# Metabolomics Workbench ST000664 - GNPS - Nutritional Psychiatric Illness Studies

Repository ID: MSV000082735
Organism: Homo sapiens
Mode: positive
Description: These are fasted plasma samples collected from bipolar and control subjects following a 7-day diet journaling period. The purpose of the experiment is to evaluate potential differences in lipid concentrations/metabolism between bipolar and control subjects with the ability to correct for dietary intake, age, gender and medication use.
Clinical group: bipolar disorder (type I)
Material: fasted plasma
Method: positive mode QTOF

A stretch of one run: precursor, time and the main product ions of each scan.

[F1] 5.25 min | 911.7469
59.0522/15,117.0923/37,175.1333/96,231.1583/15
233.1730/64,291.2172/47,349.2568/62,407.2944/53
465.3370/19,541.3930/15,597.4963/10,599.4332/999
699.4978/11,835.6429/17,894.6770/34,894.7237/314
911.7522/846

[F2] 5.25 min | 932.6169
203.1042/21,259.1686/999,583.3778/27,637.4003/36
639.4404/19,691.3509/21,747.4174/15,785.4371/16
785.4717/64,803.4741/151,803.5117/28,841.4862/24
841.5334/150,859.5323/266,872.5161/31,872.5519/49
873.4805/18,897.5911/360,915.5133/16,915.5981/662
915.7020/17,932.6210/873

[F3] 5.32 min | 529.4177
59.0644/703,195.0387/140,217.0050/91,232.9886/287
335.1142/211,335.2173/711,335.2617/84,411.0166/125
411.0443/125,427.0134/32,469.0526/433,527.6293/106
529.4172/999

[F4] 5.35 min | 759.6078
184.0736/320,683.5467/14,701.5571/999,759.6008/180

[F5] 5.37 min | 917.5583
540.4720/63,664.4667/161,723.5372/999,917.5698/124

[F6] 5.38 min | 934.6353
219.1744/7,415.1755/84,471.2378/107,527.3005/177
563.2260/53,581.2375/108,583.3620/44,619.2892/63
637.3000/155,639.4239/44,675.3534/96,693.3626/224
731.4144/149,749.4260/334,787.4771/34,805.4865/118
843.5397/24,861.5428/42,899.6017/21,917.6088/11
931.6400/7,934.6388/999

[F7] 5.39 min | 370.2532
57.0709/11,69.0720/19,81.0689/27,86.0912/21
104.1064/39,105.0676/23,118.9196/48,136.9302/9
162.9465/403,180.9573/10,191.1993/21,195.0325/32
222.0104/23,222.0286/51,240.0379/35,252.1486/24
262.2493/299,335.3222/55,353.3464/28,361.2478/125
361.2614/36,370.2573/999

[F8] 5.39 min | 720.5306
100.1130/56,184.0722/67,262.2547/39,264.2704/10
280.2654/25,346.0229/7,500.4832/93,500.5063/11
518.4545/9,518.4882/14,518.5095/43,540.4808/19
558.4922/33,621.3170/20,636.4238/15,650.4193/20
654.4622/15,680.4404/68,690.9645/11,690.9868/62
691.0084/32,720.5325/999

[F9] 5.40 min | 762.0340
184.0682/460,185.0770/124,540.4659/130,701.5709/50
702.4683/50,702.5562/347,703.5404/99,703.5688/999
703.5912/241,704.4941/74,704.5234/50,723.5242/251
723.5668/352,732.0089/51,732.0329/76,732.0508/405
762.0370/878

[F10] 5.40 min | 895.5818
184.0734/194,683.5541/17,701.5581/999,895.5931/191

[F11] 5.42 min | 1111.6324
116.9678/8,134.9786/7,195.0360/390,664.4647/31
664.4887/10,699.5742/10,712.5552/5,720.4147/10
723.5245/114,723.5643/85,739.5178/21,740.5544/10
883.5837/23,910.5834/6,917.5589/75,917.6111/17
1051.4690/19,1080.3866/19,1080.4330/19,1081.7671/25
1111.6444/999

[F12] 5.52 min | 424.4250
59.0622/373,86.0946/19,118.9220/27,133.0850/21
162.9474/164,184.0705/72,222.0235/58,239.1480/105
240.0266/26,250.2532/110,355.2471/305,355.7502/89
364.1767/60,364.2575/999,364.7583/219,365.2634/45
373.2815/19,394.2800/86,394.2979/20,394.7711/27
418.2184/109,424.4242/328

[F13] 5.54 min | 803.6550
146.9826/62,184.0729/307,598.4840/64,619.4732/76
620.4703/613,704.5104/37,704.5516/51,743.4586/97
743.5818/42,744.4615/696,745.5601/48,800.9248/50
803.6566/999

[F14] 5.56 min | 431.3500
116.9678/168,134.9799/60,149.0937/40,151.0732/39
163.1142/56,164.1166/54,165.0888/195,166.0964/283
167.0690/154,167.0947/97,175.1021/45,178.0947/60
191.1066/54,195.0368/769,206.1255/63,207.0984/41
207.1245/72,217.1161/40,220.1436/56,237.0828/999
360.2987/42,403.3345/77

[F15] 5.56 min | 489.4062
59.0627/112,59.0708/21,195.0348/159,235.1422/17
237.0770/132,237.0836/42,295.1364/28,295.1920/57
328.2576/40,429.2596/23,429.3561/23,431.3587/23
489.4005/999

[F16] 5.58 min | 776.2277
184.0724/132,185.0752/31,207.0366/19,223.0614/56
266.9955/57,281.0519/143,297.0843/66,341.0193/134
355.0703/344,371.0993/340,415.0174/14,429.0894/185
445.1177/191,503.1016/88,519.1395/39,571.4755/15
593.4534/137,689.5643/21,717.4418/146,741.1861/103
741.2180/44,776.2272/999

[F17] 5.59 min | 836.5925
184.0746/103,195.0304/11,365.3041/20,389.0540/12
422.3837/12,571.4581/36,593.4364/15,600.5261/15
651.5369/133,712.5248/14,776.4929/21,776.5416/74
778.5331/999,778.6113/41,796.5478/17,836.5870/425

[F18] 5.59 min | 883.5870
184.0736/208,437.3597/317,469.3631/950,689.5533/999
825.5673/15,825.5969/13,883.5880/124

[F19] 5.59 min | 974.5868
184.0715/128,469.3644/35,780.5536/999,914.5013/11

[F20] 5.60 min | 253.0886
59.0634/415,88.9373/32,114.9526/32,116.9685/762
134.9787/67,152.9874/27,195.0366/999,253.0905/95

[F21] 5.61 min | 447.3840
57.0713/37,59.0630/132,71.0877/53,85.1030/88
116.9690/154,134.9798/42,141.1630/101,149.0223/180
163.1141/32,165.0909/140,166.0935/37,195.0351/999
253.0886/717,289.1830/61,307.1929/66,313.2747/289
328.9944/30,371.0551/222,389.0690/180,429.3721/641
430.3719/31,447.3870/106

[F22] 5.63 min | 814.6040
184.0731/146,185.0773/31,620.5072/13,620.5355/18
621.0396/14,625.5155/14,631.4592/24,754.1433/11
754.4980/23,755.5435/99,756.5432/999,814.6059/83

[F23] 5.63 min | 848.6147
184.0735/64,250.2519/183,268.2594/36,402.1895/54
415.3820/36,457.2173/29,476.4679/58,488.4881/107
490.4928/39,506.4491/30,506.4901/785,524.5019/77
524.5210/71,665.4969/46,668.5646/58,752.5396/37
761.4395/37,788.5267/209,789.5197/111,828.4984/39
830.6036/980,848.6024/999

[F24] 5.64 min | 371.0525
59.0636/152,88.9393/37,116.9692/363,118.9895/45
134.9784/106,147.0642/25,159.0188/59,184.8510/90
192.9038/43,195.0372/941,222.7906/23,222.8949/31
227.1735/39,249.0679/33,268.2642/51,268.9478/179
310.9850/28,311.0071/119,329.0047/161,329.0166/55
353.0282/39,371.0556/999

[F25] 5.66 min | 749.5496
184.0714/29,185.0734/7,339.2790/6,450.2945/20
502.3445/27,544.5071/5,555.3427/5,566.4863/129
690.4869/177,691.5640/7,709.4232/12,731.5936/6
749.5472/999

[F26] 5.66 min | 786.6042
184.0740/184,310.3062/7,502.3370/11,506.2797/9
547.4734/7,550.3507/11,569.4440/10,569.4850/7
599.4972/7,601.5227/87,603.5393/10,645.4836/28
693.4611/11,727.4595/25,728.4972/8,728.5338/69
728.5640/15,728.5856/57,730.5690/8,752.5304/11
769.5573/13,786.5949/999

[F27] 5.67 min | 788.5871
184.0739/154,730.5348/999,788.5892/178

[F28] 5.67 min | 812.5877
184.0729/131,627.5285/22,752.1329/12,752.5147/17
754.5380/999,812.5823/351

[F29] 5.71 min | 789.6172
184.0736/159,185.0767/26,730.5344/71,731.5398/999

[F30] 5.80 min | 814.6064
184.0733/150,756.5497/999,814.6014/170

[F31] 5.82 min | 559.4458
59.0614/344,59.0712/282,195.0343/40,559.4440/999

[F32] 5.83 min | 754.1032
125.0000/36,184.0730/999,185.0786/52,542.4740/70
543.5057/46,619.4559/33,620.4829/41,667.4762/86
668.4932/86,694.4482/35,703.5439/35,703.5817/88
704.5835/195,704.6291/31,705.5752/75,722.5794/71
725.5579/121,726.5590/276,727.5609/61,743.4648/27
744.4637/68,752.1154/36

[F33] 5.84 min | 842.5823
59.0640/18,184.0717/139,185.0711/16,185.0787/28
186.0764/32,369.3413/26,389.3155/19,565.5113/93
565.5388/35,666.4531/57,725.5511/40,762.0254/14
781.5505/27,782.5135/34,783.5488/149,783.5712/34
784.5709/999,784.6237/54,790.5381/41,824.6556/21
831.6026/14

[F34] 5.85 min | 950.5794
184.0730/109,756.5524/999,950.5772/259

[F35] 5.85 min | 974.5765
184.0730/101,780.5522/999,974.5822/246

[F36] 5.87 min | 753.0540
146.9840/23,184.0737/440,524.3080/33,542.4903/226
543.4955/17,619.4356/60,619.4521/32,619.4778/79
620.4636/27,666.4775/285,666.5159/30,693.4572/24
703.5699/569,704.5834/32,723.0581/15,723.2248/29
725.5546/999,726.5311/33,726.5610/81,727.5565/20
743.4535/170,744.4315/15

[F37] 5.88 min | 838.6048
184.0739/135,780.5518/999,838.6045/148

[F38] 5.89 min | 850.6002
184.0747/138,703.5820/13,780.5615/34,792.5512/999
792.6256/16,806.5292/17,850.5934/291

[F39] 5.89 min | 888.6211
184.0735/100,341.3053/11,627.5334/41,628.5353/226
830.5675/999,888.6178/216

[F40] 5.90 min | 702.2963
124.9995/48,184.0721/999,184.0851/135,185.0812/193
281.0602/48,355.0591/54,685.5446/74

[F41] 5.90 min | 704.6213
86.0982/40,104.1080/11,125.0005/96,166.0624/17
184.0738/999,184.8504/30,184.8657/11,184.9635/77
185.0761/415,503.4994/13,627.4933/13,686.5672/158
702.3179/84

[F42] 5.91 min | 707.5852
124.9990/6,184.0735/247,185.0767/115,186.0776/134
187.0810/36,188.0833/7,689.5740/13,707.5847/999

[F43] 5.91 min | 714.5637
184.0735/445,185.0751/11,502.4986/11,520.5159/19
542.4910/291,543.4863/44,573.4843/253,573.5234/17
666.4847/498,667.4772/25,667.5026/25,685.5482/23
703.5764/999,704.5773/49,714.5558/204

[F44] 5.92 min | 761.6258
184.0732/294,685.5625/16,703.5727/999,761.6232/152

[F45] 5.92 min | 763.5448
184.0735/221,185.0765/56,186.0779/28,578.5124/13
622.4679/19,703.5470/12,703.5812/43,704.0160/14
704.5806/147,705.5790/999,706.4578/13,725.5520/26
733.5425/19,763.5422/91

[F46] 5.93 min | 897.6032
184.0734/211,685.5592/13,703.5735/999,897.5998/183

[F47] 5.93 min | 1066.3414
184.0726/212,542.4661/50,666.4403/24,666.4583/15
666.4922/79,666.5296/40,667.4836/40,667.5113/16
703.5767/999,704.5809/461,725.5537/879,726.5224/17
726.5416/93,726.5644/206,726.6021/66,727.5558/17
1066.3436/468

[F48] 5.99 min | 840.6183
184.0739/129,780.0630/12,782.5667/999,840.6204/141

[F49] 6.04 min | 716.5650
86.0959/8,184.0735/220,186.0709/8,217.0131/12
252.2640/19,252.2842/8,253.0919/8,264.2697/126
272.2640/11,506.4857/29,506.5070/7,506.5234/9
518.4899/166,520.4962/18,520.5268/15,522.3792/14
536.5018/182,554.5173/32,573.4935/25,575.4951/132
698.5526/461,716.5574/999

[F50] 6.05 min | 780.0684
146.9817/22,184.0732/999,596.4711/139,597.4722/32
720.4702/130,721.4670/69

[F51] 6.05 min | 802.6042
184.0733/154,619.4681/108,743.4574/126,744.5510/999

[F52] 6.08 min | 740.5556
184.0732/157,306.2811/5,557.5058/24,568.4999/6
599.4991/321,681.4508/7,681.4957/29,725.5628/10
728.5276/7,729.5778/14,740.5543/999

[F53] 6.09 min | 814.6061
184.0727/143,342.3073/14,627.5297/32,628.5359/38
629.5392/248,673.5181/67,754.5345/20,756.5521/999

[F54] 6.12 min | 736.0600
86.0967/21,125.0007/100,184.0741/999,185.0757/400
186.0786/261,187.0807/56,522.5236/32,680.4920/65
693.4609/29,706.5146/48,732.5475/146,732.5754/108
736.0530/329

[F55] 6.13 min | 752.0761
86.0984/18,146.9794/23,184.0730/220,476.3238/62
477.3239/52,478.3268/55,478.3517/17,479.3360/24
504.3379/28,528.5212/18,547.5161/37,549.4877/28
568.5053/781,569.4587/28,569.5115/342,611.4858/29
624.9023/44,640.2649/25,692.4961/999,693.3977/21
693.4988/632,750.5145/22

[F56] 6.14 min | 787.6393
125.0021/13,184.0737/491,185.0765/30,478.3384/17
528.5075/13,544.4996/30,546.5076/28,604.4814/32
646.4931/27,659.4374/15,668.5054/44,708.4888/33
711.5758/37,727.4857/15,727.5724/353,728.4678/54
729.5870/999,767.5037/34,770.5535/16,783.5409/19
783.5896/24,785.0191/20

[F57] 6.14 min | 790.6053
184.0738/170,369.3519/51,404.3892/16,649.5191/11
732.5526/999,790.6016/181

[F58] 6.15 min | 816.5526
184.0734/144,185.0734/8,627.5318/10,631.5565/7
633.4826/74,645.4832/7,732.5606/6,757.4817/63
757.5322/11,757.5831/5,758.5674/147,782.5738/10
804.5482/36,805.5507/5,806.5674/88,807.5712/160
808.5775/144,808.6247/10,809.5791/60,809.6201/12
816.5598/999

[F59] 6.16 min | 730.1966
86.0967/12,125.0012/26,184.0738/999,185.0766/108
668.4989/13,711.5499/12,712.5790/22,727.5749/20
728.2443/12

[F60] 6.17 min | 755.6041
146.9827/41,184.0735/546,549.4885/21,550.4919/70
571.4656/45,572.4711/199,695.4538/21,695.5045/9
696.4639/337,737.5707/11,753.1647/26,755.5991/999
